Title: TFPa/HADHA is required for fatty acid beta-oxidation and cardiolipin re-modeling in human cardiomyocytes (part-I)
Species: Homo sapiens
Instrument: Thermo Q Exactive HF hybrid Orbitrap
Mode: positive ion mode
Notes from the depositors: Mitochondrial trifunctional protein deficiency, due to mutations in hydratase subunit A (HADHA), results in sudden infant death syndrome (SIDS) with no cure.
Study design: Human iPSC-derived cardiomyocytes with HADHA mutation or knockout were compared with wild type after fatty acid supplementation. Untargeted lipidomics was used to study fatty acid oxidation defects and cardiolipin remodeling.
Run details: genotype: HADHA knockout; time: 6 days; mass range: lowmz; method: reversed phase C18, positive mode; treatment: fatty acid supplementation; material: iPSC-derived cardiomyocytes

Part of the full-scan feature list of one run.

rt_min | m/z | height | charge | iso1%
9.29 | 888.6836 | 2.7e5 | - | -
9.29 | 467.3160 | 2.3e5 | - | -
9.29 | 923.7649 | 2.0e5 | - | -
9.29 | 535.3785 | 1.9e5 | 1 | 31
9.30 | 781.6129 | 2.0e5 | - | -
9.30 | 210.0842 | 2.0e5 | - | -
9.31 | 944.7701 | 7.4e5 | - | -
9.31 | 740.6761 | 5.3e5 | 1 | 56
9.31 | 922.7632 | 4.1e5 | - | -
9.31 | 946.7766 | 3.0e5 | - | -
9.31 | 640.6237 | 2.2e5 | - | -
9.31 | 825.8172 | 2.1e5 | 1 | 59
9.31 | 625.5188 | 1.9e5 | 1 | 40
9.32 | 214.1462 | 2.2e5 | - | -
9.32 | 130.1613 | 5.9e5 | - | -
9.32 | 214.0316 | 3.4e5 | - | -
9.35 | 945.7730 | 5.1e5 | - | -
9.35 | 970.7855 | 4.8e5 | 1 | 74
9.35 | 192.1384 | 3.5e5 | - | -
9.35 | 949.7244 | 3.2e5 | - | -
9.35 | 368.2698 | 2.3e5 | - | -
9.35 | 227.2062 | 2.0e5 | - | -
9.35 | 975.7395 | 2.0e5 | 1 | 58
9.36 | 492.4046 | 1.4e6 | - | -
9.36 | 918.7541 | 4.2e5 | 1 | 48
9.36 | 771.6472 | 2.5e5 | 1 | 62
9.36 | 450.3576 | 2.1e5 | - | -
9.36 | 480.3958 | 1.9e5 | - | -
9.37 | 868.7387 | 1.4e6 | 1 | 64
9.37 | 766.6919 | 6.5e5 | 1 | 67
9.37 | 414.2695 | 5.8e5 | 1 | 21
9.37 | 139.1230 | 5.4e5 | - | -
9.37 | 279.1771 | 3.9e5 | - | -
9.37 | 435.3216 | 3.1e5 | - | -
9.38 | 873.6942 | 6.1e5 | 1 | 59
9.38 | 847.6786 | 3.2e5 | - | -
9.38 | 579.2926 | 2.7e5 | - | -
9.38 | 950.7278 | 2.2e5 | - | -
9.38 | 303.1468 | 1.9e5 | - | -
9.38 | 132.1383 | 7.8e5 | - | -
9.38 | 216.9227 | 4.4e5 | - | -
9.38 | 283.2744 | 3.8e5 | - | -
9.38 | 938.8158 | 2.1e5 | - | -
9.38 | 369.3514 | 2.0e5 | - | -
9.39 | 317.1147 | 4.8e5 | 1 | 21
9.39 | 832.6965 | 4.5e5 | 1 | 84
9.40 | 848.6807 | 2.4e5 | - | -
9.40 | 130.1534 | 2.2e5 | - | -
9.40 | 239.2245 | 1.9e5 | - | -
9.40 | 214.1053 | 4.9e5 | - | -
9.42 | 149.0163 | 2.0e5 | - | -
9.44 | 792.7075 | 2.0e6 | 1 | 64
9.44 | 797.6630 | 7.6e5 | 1 | 68
9.44 | 862.7851 | 2.9e5 | 1 | 70
9.44 | 876.8005 | 2.1e5 | 1 | 54
9.45 | 797.7852 | 2.9e5 | 1 | 63
9.46 | 794.7148 | 2.6e5 | - | -
9.47 | 214.1086 | 2.5e5 | - | -
9.47 | 214.9528 | 1.9e5 | - | -
9.47 | 213.2315 | 1.9e5 | - | -
9.48 | 823.6787 | 9.2e5 | 1 | 57
9.48 | 941.6993 | 2.0e5 | - | -
9.48 | 437.3454 | 1.9e5 | - | -
9.49 | 925.7254 | 1.7e6 | 1 | 59
9.49 | 281.1649 | 1.0e6 | - | -
9.49 | 381.2830 | 8.6e5 | - | -
9.49 | 900.7130 | 6.7e5 | - | -
9.49 | 990.8487 | 5.2e5 | 1 | 57
9.49 | 951.7412 | 4.6e5 | 1 | 67
9.49 | 949.7994 | 3.5e5 | - | -
9.49 | 214.0316 | 2.9e5 | - | -
9.49 | 1005.8668 | 2.3e5 | 1 | 29
9.49 | 158.1539 | 2.1e5 | - | -
9.49 | 415.2114 | 1.9e5 | - | -
9.52 | 899.7099 | 9.4e5 | - | -
9.52 | 1004.8635 | 3.1e5 | - | -
9.52 | 978.8469 | 2.5e5 | 1 | 56
9.52 | 850.6975 | 7.2e5 | - | -
9.52 | 888.8013 | 4.4e5 | - | -
9.52 | 964.8324 | 4.1e5 | 1 | 61
9.52 | 847.7522 | 3.3e5 | - | -
9.52 | 575.5036 | 2.8e5 | - | -
9.52 | 663.4537 | 2.6e5 | - | -
9.54 | 928.8326 | 3.8e5 | 1 | 69
9.54 | 902.8160 | 2.9e5 | - | -
9.54 | 602.5222 | 1.1e6 | - | -
9.54 | 914.8170 | 7.2e5 | 1 | 54
9.54 | 820.7305 | 6.3e5 | - | -
9.54 | 750.6966 | 5.2e5 | 1 | 74
9.54 | 889.8056 | 3.0e5 | - | -
9.54 | 971.7885 | 2.7e5 | - | -
9.54 | 851.7007 | 2.5e5 | - | -
9.54 | 944.7684 | 2.5e5 | 1 | 61
9.55 | 213.2317 | 2.3e5 | - | -
9.55 | 149.0302 | 2.3e5 | - | -
9.55 | 214.9532 | 2.2e5 | - | -
9.56 | 903.8194 | 2.4e5 | - | -
9.56 | 196.1800 | 1.9e5 | - | -
9.57 | 601.5190 | 2.2e6 | - | -
9.57 | 846.7465 | 1.2e6 | - | -
9.57 | 873.7670 | 4.4e5 | 1 | 39
9.57 | 599.5033 | 4.3e5 | 1 | 37
9.57 | 603.5290 | 3.3e5 | - | -
9.57 | 970.7853 | 2.8e5 | - | -
9.57 | 369.3517 | 2.0e5 | - | -
9.57 | 1016.8629 | 2.0e5 | - | -
9.57 | 627.5344 | 3.2e5 | - | -
9.57 | 974.8073 | 2.6e5 | 1 | 50
9.57 | 688.6037 | 1.9e5 | - | -
9.61 | 214.0705 | 2.6e5 | - | -
9.62 | 409.3828 | 1.1e6 | 1 | 30
9.62 | 966.8483 | 9.7e5 | 1 | 82
9.62 | 940.8329 | 6.5e5 | 1 | 72
9.62 | 954.8477 | 5.0e5 | 1 | 59
9.62 | 917.6988 | 4.0e5 | - | -
9.62 | 925.8045 | 3.7e5 | 1 | 54
9.62 | 130.1644 | 3.0e5 | - | -
9.62 | 952.8318 | 2.8e5 | 1 | 82
9.62 | 900.7965 | 2.4e5 | - | -
9.62 | 708.6656 | 2.2e5 | 1 | 60
9.62 | 419.3156 | 2.0e5 | - | -
9.62 | 628.5381 | 1.9e5 | - | -
9.63 | 903.7327 | 7.0e5 | - | -
9.63 | 980.8636 | 5.7e5 | 1 | 96
9.63 | 654.6396 | 2.4e5 | 1 | 62
9.63 | 891.6826 | 2.2e5 | - | -
9.63 | 938.8151 | 1.9e5 | 1 | 73
9.64 | 918.7019 | 2.5e5 | - | -
9.65 | 353.2517 | 2.6e5 | - | -
9.68 | 226.9512 | 4.8e5 | - | -
9.68 | 149.0304 | 2.5e5 | - | -
9.68 | 303.1470 | 2.2e5 | - | -
9.68 | 825.8171 | 3.4e5 | 1 | 58
9.68 | 998.8165 | 2.8e5 | - | -
9.68 | 239.2247 | 1.9e5 | - | -
9.69 | 149.0163 | 2.2e5 | - | -
9.70 | 138.0913 | 2.7e5 | - | -
9.70 | 130.1533 | 2.0e5 | - | -
9.70 | 196.1591 | 1.9e5 | - | -
9.70 | 214.0739 | 3.9e5 | - | -
9.71 | 999.8190 | 2.3e5 | - | -
9.72 | 1016.8635 | 2.7e5 | - | -
9.73 | 972.8014 | 1.5e6 | 1 | 77
9.73 | 951.7410 | 1.3e6 | 1 | 67
9.73 | 978.7598 | 4.3e5 | 1 | 43
9.73 | 146.0634 | 1.9e5 | - | -
9.73 | 1030.8792 | 1.9e5 | 1 | 37
9.74 | 214.1087 | 3.1e5 | - | -
9.75 | 149.0159 | 1.9e5 | - | -
9.75 | 977.7566 | 5.9e5 | - | -
9.75 | 929.8354 | 3.1e5 | - | -
9.75 | 213.2315 | 2.0e5 | - | -
9.77 | 875.7098 | 2.7e6 | - | -
9.77 | 413.2661 | 2.5e6 | 1 | 26
9.77 | 849.6942 | 2.1e6 | 1 | 51
9.77 | 877.7166 | 5.4e5 | - | -
9.77 | 914.8172 | 4.1e5 | 1 | 71
9.77 | 714.6185 | 3.9e5 | 1 | 63
9.77 | 480.3954 | 2.9e5 | - | -
9.77 | 369.3517 | 2.5e5 | - | -
9.77 | 663.4539 | 2.2e5 | - | -
9.77 | 865.6683 | 1.9e5 | 1 | 38
9.78 | 352.2482 | 1.2e6 | - | -
9.78 | 121.0284 | 3.1e5 | - | -
9.78 | 579.2930 | 2.6e5 | 1 | 25
9.78 | 214.9525 | 2.1e5 | - | -
9.78 | 227.2062 | 2.0e5 | - | -
9.79 | 891.6832 | 2.5e5 | - | -
9.80 | 876.7133 | 1.5e6 | - | -
9.80 | 773.6628 | 7.0e5 | 1 | 66
9.80 | 130.1638 | 3.3e5 | - | -
9.82 | 768.7075 | 2.5e6 | 1 | 56
9.82 | 838.7851 | 3.5e5 | 1 | 72
9.82 | 852.8007 | 1.9e5 | 1 | 57
9.85 | 799.6784 | 1.5e6 | 1 | 57
9.85 | 980.8636 | 1.0e6 | 1 | 86
9.85 | 1006.8796 | 8.6e5 | 1 | 71
9.85 | 878.8166 | 5.6e5 | 1 | 50
9.85 | 917.6987 | 4.8e5 | 1 | 67
9.85 | 978.8470 | 3.2e5 | 1 | 88
9.85 | 750.5587 | 2.7e5 | - | -
9.85 | 668.6556 | 2.6e5 | 1 | 33
9.85 | 577.5189 | 2.4e5 | - | -
9.85 | 938.8136 | 2.1e5 | 1 | 81
9.86 | 966.8481 | 1.7e6 | 1 | 65
9.86 | 925.7965 | 1.6e6 | 1 | 25
9.86 | 953.7564 | 1.5e6 | 1 | 66
9.86 | 864.8012 | 9.1e5 | 1 | 67
9.86 | 943.7143 | 5.1e5 | - | -
9.86 | 601.5190 | 4.7e5 | 1 | 62
9.86 | 1032.8950 | 2.8e5 | 1 | 61
9.86 | 603.5344 | 2.6e5 | - | -
9.86 | 224.1885 | 2.3e5 | - | -
9.86 | 575.5037 | 1.9e5 | - | -
9.86 | 1018.8791 | 3.5e5 | 1 | 84
9.86 | 304.2124 | 2.6e5 | - | -
9.86 | 130.1532 | 2.4e5 | - | -
9.86 | 230.6923 | 2.3e5 | - | -
9.86 | 149.0163 | 2.2e5 | - | -
9.87 | 964.8282 | 1.9e5 | 1 | 88
9.88 | 992.8638 | 1.4e6 | 1 | 73
9.88 | 944.7187 | 2.8e5 | - | -
9.90 | 214.0705 | 2.9e5 | - | -
9.91 | 216.0945 | 8.5e5 | - | -
9.91 | 159.0303 | 7.2e5 | - | -
9.91 | 892.8240 | 3.7e5 | - | -
9.91 | 841.6681 | 3.1e5 | - | -
9.91 | 213.2305 | 2.5e5 | - | -
9.91 | 877.8026 | 2.3e5 | - | -
9.91 | 214.9530 | 2.1e5 | - | -
9.91 | 826.6976 | 2.5e6 | - | -
9.91 | 890.8171 | 1.9e6 | - | -
9.91 | 904.8323 | 1.1e6 | 1 | 57
9.91 | 213.1908 | 2.9e5 | - | -
9.91 | 862.7842 | 2.4e5 | 1 | 34
9.91 | 142.0039 | 2.2e5 | - | -
9.91 | 338.3416 | 2.2e5 | - | -
9.92 | 214.0739 | 4.5e5 | - | -
9.92 | 142.9963 | 2.2e5 | - | -
9.93 | 129.1022 | 6.5e5 | - | -
9.93 | 151.0276 | 2.5e5 | - | -
9.94 | 930.8477 | 1.8e6 | 1 | 68
9.94 | 891.8202 | 1.2e6 | - | -
9.94 | 827.7010 | 8.6e5 | - | -
9.94 | 135.0838 | 6.4e5 | - | -
9.94 | 867.6841 | 6.3e5 | 1 | 50
9.94 | 211.6847 | 4.1e5 | - | -
9.94 | 888.8005 | 3.4e5 | 1 | 55
9.94 | 979.7725 | 3.2e5 | - | -
9.94 | 909.6679 | 3.0e5 | 1 | 30
9.94 | 205.1810 | 2.6e5 | - | -
9.94 | 842.6714 | 2.1e5 | - | -
9.94 | 192.0735 | 2.0e5 | - | -
9.94 | 726.6970 | 6.3e5 | - | -
9.94 | 211.9358 | 2.4e5 | - | -
9.94 | 211.6911 | 2.2e5 | - | -
9.95 | 453.4298 | 4.1e5 | - | -
9.95 | 368.2703 | 2.4e5 | - | -
9.97 | 980.7755 | 2.1e5 | - | -
9.98 | 575.5045 | 2.7e5 | - | -
9.98 | 757.6696 | 2.2e5 | - | -
9.99 | 956.8639 | 2.6e6 | 1 | 61
9.99 | 752.7123 | 1.1e6 | 1 | 51
9.99 | 218.1885 | 8.8e5 | 2 | 16
9.99 | 893.6997 | 8.6e5 | 1 | 59
9.99 | 902.8078 | 8.1e5 | 1 | 47
9.99 | 218.1952 | 5.4e5 | 2 | 20
9.99 | 218.4393 | 5.0e5 | - | -
9.99 | 914.8178 | 4.6e5 | 1 | 68
9.99 | 935.6833 | 4.1e5 | 1 | 61
9.99 | 913.7980 | 3.6e5 | - | -
9.99 | 873.8725 | 3.6e5 | - | -
9.99 | 884.7699 | 2.9e5 | - | -
9.99 | 218.4459 | 2.9e5 | - | -
9.99 | 910.7849 | 2.6e5 | - | -
9.99 | 149.0301 | 2.4e5 | - | -
9.99 | 727.7010 | 2.1e5 | - | -
9.99 | 928.8313 | 9.7e5 | 1 | 66
9.99 | 195.1574 | 3.4e5 | - | -
9.99 | 691.6221 | 2.9e5 | - | -
9.99 | 858.7561 | 2.2e5 | - | -
10.00 | 304.2083 | 3.8e5 | - | -
10.00 | 224.6992 | 3.4e5 | - | -
10.00 | 479.4459 | 2.0e5 | - | -
10.01 | 982.8793 | 1.7e6 | 1 | 66
10.01 | 224.6922 | 5.2e5 | 2 | 20
10.01 | 224.9430 | 3.6e5 | - | -
10.01 | 224.9498 | 2.2e5 | - | -
10.01 | 937.6840 | 1.9e5 | - | -
10.01 | 963.7027 | 1.9e5 | - | -
10.01 | 885.7723 | 1.9e5 | - | -
10.02 | 369.3515 | 8.5e5 | - | -
10.02 | 690.6185 | 5.9e5 | - | -
10.02 | 233.1121 | 5.2e5 | - | -
10.02 | 955.8509 | 3.5e5 | - | -
10.03 | 135.0838 | 5.7e5 | - | -
10.04 | 149.0162 | 2.1e5 | - | -
10.04 | 1000.8329 | 9.6e5 | - | -
10.04 | 919.7155 | 6.9e5 | 1 | 77
10.04 | 716.6343 | 4.3e5 | - | -
10.04 | 984.8870 | 4.3e5 | - | -
10.04 | 130.1528 | 2.2e5 | - | -
10.04 | 370.3551 | 2.1e5 | - | -
10.04 | 1019.8834 | 2.0e5 | - | -
10.04 | 778.7281 | 1.9e5 | - | -
10.05 | 940.8314 | 3.7e5 | 1 | 65
10.05 | 961.6990 | 3.6e5 | 1 | 62
10.05 | 325.2204 | 2.8e5 | - | -
10.05 | 782.7222 | 2.2e5 | - | -
10.05 | 1005.7867 | 2.1e5 | 1 | 42
10.06 | 198.1767 | 2.9e5 | - | -
10.07 | 901.7264 | 3.5e5 | - | -
10.08 | 927.7424 | 1.1e6 | - | -
10.08 | 682.6707 | 2.5e5 | 1 | 34
10.09 | 953.7573 | 9.7e5 | 1 | 78
10.09 | 979.7727 | 7.9e5 | 1 | 57
10.09 | 1001.8358 | 6.7e5 | 1 | 54
10.09 | 279.1522 | 6.5e5 | - | -
10.09 | 977.8276 | 3.0e5 | - | -
10.09 | 269.2264 | 2.2e5 | - | -
10.09 | 1006.8782 | 2.2e5 | 1 | 64
10.09 | 880.7347 | 2.1e5 | - | -
10.09 | 1033.8973 | 2.0e5 | - | -
10.09 | 1044.8953 | 1.9e5 | - | -
10.10 | 808.7394 | 3.6e5 | 1 | 67
10.10 | 480.3957 | 2.2e5 | - | -
10.10 | 214.9535 | 2.1e5 | - | -
10.10 | 226.9513 | 3.6e5 | - | -
10.10 | 301.1945 | 2.2e5 | - | -
10.11 | 214.1479 | 1.9e5 | - | -
10.12 | 214.0739 | 5.2e5 | - | -
10.12 | 279.1770 | 3.3e5 | - | -
10.12 | 214.1088 | 2.8e5 | - | -
10.12 | 153.1386 | 2.8e5 | - | -
10.12 | 149.0301 | 2.6e5 | - | -
10.12 | 890.8162 | 2.1e5 | 1 | 36
10.12 | 210.3132 | 1.9e5 | - | -
10.12 | 279.1451 | 3.6e5 | - | -
10.12 | 130.1647 | 3.2e5 | - | -
10.12 | 224.2007 | 2.9e5 | - | -
10.13 | 149.0163 | 2.0e5 | - | -
10.14 | 834.7546 | 6.6e5 | 1 | 59
10.15 | 302.1444 | 9.5e5 | 1 | 17
10.15 | 861.7738 | 4.4e5 | 1 | 46
10.15 | 124.0870 | 3.5e5 | - | -
10.15 | 317.1149 | 2.9e5 | - | -
10.15 | 170.0964 | 2.6e5 | - | -
10.16 | 888.7945 | 1.9e5 | - | -
10.17 | 413.2661 | 1.3e6 | 1 | 25
10.17 | 121.0284 | 3.6e5 | - | -
10.17 | 216.9227 | 3.5e5 | - | -
10.17 | 853.8474 | 2.6e5 | - | -
10.17 | 435.3218 | 1.9e5 | - | -
10.17 | 860.7701 | 8.4e5 | - | -
10.17 | 865.7257 | 2.3e5 | 1 | 70
10.18 | 209.0808 | 1.6e6 | 1 | 16
10.18 | 191.0703 | 1.3e6 | - | -
10.18 | 971.7409 | 2.4e5 | - | -
10.18 | 149.0162 | 2.2e5 | - | -
10.18 | 190.0498 | 1.9e5 | - | -
10.19 | 955.7716 | 2.3e6 | 1 | 65
10.19 | 1034.9099 | 3.9e5 | 1 | 73
10.19 | 966.8428 | 2.3e5 | - | -
10.20 | 210.0583 | 3.0e5 | - | -
10.21 | 942.8483 | 2.3e6 | 1 | 66
10.21 | 956.8621 | 1.3e6 | - | -
10.21 | 479.3925 | 1.3e6 | - | -
10.21 | 1009.8986 | 1.1e6 | 1 | 33
10.21 | 1020.8945 | 9.0e5 | 1 | 71
10.21 | 954.8446 | 8.1e5 | - | -
10.21 | 958.8707 | 4.1e5 | - | -
10.21 | 195.1227 | 2.9e5 | - | -
10.21 | 880.7349 | 2.8e5 | - | -
10.21 | 914.8122 | 2.4e5 | - | -
10.21 | 663.4534 | 2.1e5 | - | -
10.21 | 1006.8782 | 2.0e5 | - | -
10.21 | 972.7444 | 1.9e5 | - | -
10.22 | 995.8830 | 2.0e6 | 1 | 40
10.22 | 886.7853 | 6.4e5 | - | -
10.22 | 945.7299 | 4.9e5 | 1 | 75
10.22 | 218.1885 | 3.7e5 | - | -
10.22 | 961.6990 | 3.2e5 | 1 | 67
10.22 | 982.8790 | 2.0e6 | 1 | 70
10.22 | 919.7154 | 7.4e5 | - | -
10.22 | 906.7497 | 4.7e5 | - | -
10.22 | 304.2077 | 3.1e5 | - | -
10.22 | 894.7025 | 2.8e5 | - | -
10.22 | 218.4396 | 2.4e5 | - | -
10.22 | 218.1950 | 2.4e5 | - | -
10.22 | 967.8496 | 2.2e5 | - | -
10.22 | 237.7004 | 2.0e5 | - | -
10.23 | 224.6992 | 4.6e5 | - | -
10.23 | 940.8291 | 4.5e5 | 1 | 62
10.23 | 370.3549 | 3.4e5 | - | -
10.24 | 1008.8949 | 1.4e6 | - | -
10.24 | 928.8188 | 9.3e5 | - | -
10.24 | 224.6922 | 8.0e5 | 2 | 18
10.24 | 231.1959 | 5.3e5 | 2 | 18
10.24 | 980.8631 | 5.2e5 | 1 | 52
10.24 | 224.9430 | 4.9e5 | - | -
10.24 | 231.4470 | 3.5e5 | - | -
10.24 | 224.9498 | 3.1e5 | - | -
10.24 | 231.2032 | 3.0e5 | - | -
10.24 | 231.4540 | 2.3e5 | - | -
10.24 | 913.8002 | 2.2e5 | - | -
10.25 | 987.7150 | 3.0e5 | 1 | 36
10.25 | 997.8872 | 2.0e5 | - | -
10.26 | 801.6943 | 1.8e6 | - | -
10.26 | 955.8508 | 3.8e5 | - | -
10.26 | 226.2167 | 2.4e5 | - | -
10.27 | 214.0706 | 2.7e5 | - | -
10.28 | 369.3514 | 1.2e6 | - | -
10.28 | 802.6980 | 9.7e5 | 1 | 26
10.28 | 880.8301 | 7.6e5 | 1 | 65
10.28 | 666.6182 | 6.0e5 | - | -
10.28 | 667.6217 | 4.7e5 | - | -
10.28 | 265.1436 | 3.5e5 | - | -
10.28 | 979.8429 | 2.8e5 | - | -
10.28 | 532.4395 | 2.7e5 | - | -
10.28 | 199.1810 | 2.7e5 | - | -
